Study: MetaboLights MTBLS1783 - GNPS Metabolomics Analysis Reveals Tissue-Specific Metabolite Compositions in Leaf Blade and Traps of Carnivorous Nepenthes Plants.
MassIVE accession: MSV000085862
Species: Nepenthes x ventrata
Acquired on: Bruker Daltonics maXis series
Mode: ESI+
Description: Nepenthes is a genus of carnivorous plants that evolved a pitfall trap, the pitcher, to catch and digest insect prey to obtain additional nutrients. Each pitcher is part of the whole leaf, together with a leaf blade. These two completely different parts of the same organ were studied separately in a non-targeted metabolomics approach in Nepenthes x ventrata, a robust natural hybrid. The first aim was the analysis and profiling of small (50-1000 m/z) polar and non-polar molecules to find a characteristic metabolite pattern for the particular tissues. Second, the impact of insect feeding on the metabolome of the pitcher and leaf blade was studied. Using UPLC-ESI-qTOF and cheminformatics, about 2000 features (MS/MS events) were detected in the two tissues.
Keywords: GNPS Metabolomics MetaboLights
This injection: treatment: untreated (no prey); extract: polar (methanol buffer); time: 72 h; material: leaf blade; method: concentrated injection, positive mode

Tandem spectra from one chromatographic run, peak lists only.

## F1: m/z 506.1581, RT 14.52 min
89.058 94
135.047 102
209.054 76
239.032 103
301.084 72
315.099 68
318.088 52
330.075 82
343.094 539
344.102 999
344.160 54
345.080 64
345.104 189
345.142 54
346.133 64
372.090 74
381.060 44
408.142 66

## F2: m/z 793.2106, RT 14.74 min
151.039 78
283.102 69
285.074 72
302.074 52
303.083 71
329.080 63
331.096 52
341.079 197
342.087 999
342.176 98
343.091 165
345.107 43
354.089 38
455.260 52
461.116 67
479.105 205
480.128 87
481.142 67
482.118 52
491.107 60
512.419 36
581.127 63
595.123 45
612.144 42
614.154 83
616.234 58
630.162 36
631.156 165
632.170 156
633.169 45
633.198 83
642.250 47
790.421 49
791.158 38

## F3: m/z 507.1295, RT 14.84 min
131.961 101
171.023 56
174.130 56
253.053 58
317.080 331
318.003 51
318.140 81
344.112 53
345.074 999
345.109 103
346.078 111
347.089 53
348.112 43
387.093 35
507.129 94

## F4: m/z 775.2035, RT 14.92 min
107.085 90
307.941 45
433.136 77
449.092 66
460.099 98
460.902 43
461.102 999
462.110 250
463.102 81
474.128 58
518.470 62
597.135 64
612.149 160
613.146 199
614.153 77
614.209 51
623.157 203
623.204 58
624.165 263
625.167 85
674.187 62
775.194 166

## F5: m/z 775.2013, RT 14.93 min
140.114 74
153.014 94
441.159 58
449.115 104
461.105 999
461.804 87
462.107 334
463.119 62
551.142 62
573.004 58
612.140 53
613.143 338
614.157 258
615.171 154
623.161 242
624.169 92
625.181 85
734.835 48
775.203 580

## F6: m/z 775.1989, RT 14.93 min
177.086 44
312.918 38
331.083 44
459.092 51
460.096 78
461.066 48
461.101 999
462.062 101
462.111 179
463.110 48
491.103 42
495.397 74
503.856 50
526.031 38
576.102 59
610.131 42
612.155 72
613.147 673
613.200 40
614.151 88
614.197 42
618.496 40
623.152 421
624.157 275
625.163 59
625.295 53
626.012 48
775.208 227

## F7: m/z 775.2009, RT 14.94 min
352.111 31
443.995 47
449.111 41
450.111 37
451.089 29
460.069 52
460.103 29
461.103 999
461.193 46
462.105 446
463.107 31
490.052 51
491.107 72
568.165 37
579.470 43
611.125 37
613.153 147
613.237 56
613.312 41
613.994 47
614.159 79
615.159 27
623.151 313
624.165 125
625.206 36
775.209 364

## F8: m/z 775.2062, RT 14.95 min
123.046 43
207.073 32
222.864 55
318.911 55
449.109 28
460.098 80
461.100 999
462.104 439
463.108 45
463.462 22
491.099 31
504.384 29
515.369 28
592.116 23
593.114 46
611.141 26
612.139 116
613.083 32
613.152 366
613.272 24
614.154 140
615.149 35
616.150 43
616.193 24
623.155 394
624.159 277
625.170 67
626.786 31
664.061 52
775.213 584

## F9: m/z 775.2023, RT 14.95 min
97.066 20
167.090 35
245.021 34
299.303 28
404.114 23
449.106 45
451.105 27
457.069 28
460.097 80
460.844 28
461.030 60
461.102 999
462.106 386
462.172 19
463.104 93
466.158 30
554.342 23
575.124 17
595.132 50
611.140 46
611.591 34
612.133 26
612.192 19
613.150 431
614.145 125
615.165 46
617.611 23
623.159 341
624.157 189
624.207 34
625.153 49
628.070 24
655.172 26
773.195 22
775.203 248

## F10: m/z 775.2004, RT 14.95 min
417.720 27
433.102 33
449.103 24
450.100 23
460.093 59
460.701 17
461.101 999
461.156 24
461.193 22
461.219 27
462.105 294
462.266 22
462.858 16
463.116 50
491.110 16
492.126 23
504.126 31
514.188 24
552.107 25
578.148 28
592.144 38
611.522 19
612.135 83
613.150 292
614.151 205
614.215 21
615.158 55
616.187 16
623.157 290
624.163 122
625.151 69
626.035 16
627.648 16
679.623 19
725.151 27
775.204 280

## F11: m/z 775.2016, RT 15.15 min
85.031 53
392.855 34
450.101 30
460.100 33
461.101 999
461.183 34
462.105 269
462.165 36
463.100 34
492.108 40
612.155 86
612.758 50
613.154 217
614.161 154
615.143 31
623.155 125
623.346 50
624.157 171
625.143 30
632.352 45
775.205 334

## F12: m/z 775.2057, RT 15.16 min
234.869 55
345.104 74
353.031 52
452.352 43
459.365 70
461.104 999
461.203 63
462.101 342
463.113 85
463.195 54
576.113 50
593.120 37
612.156 41
613.145 316
614.160 68
623.153 152
624.163 133
625.169 52
625.409 46
775.197 229
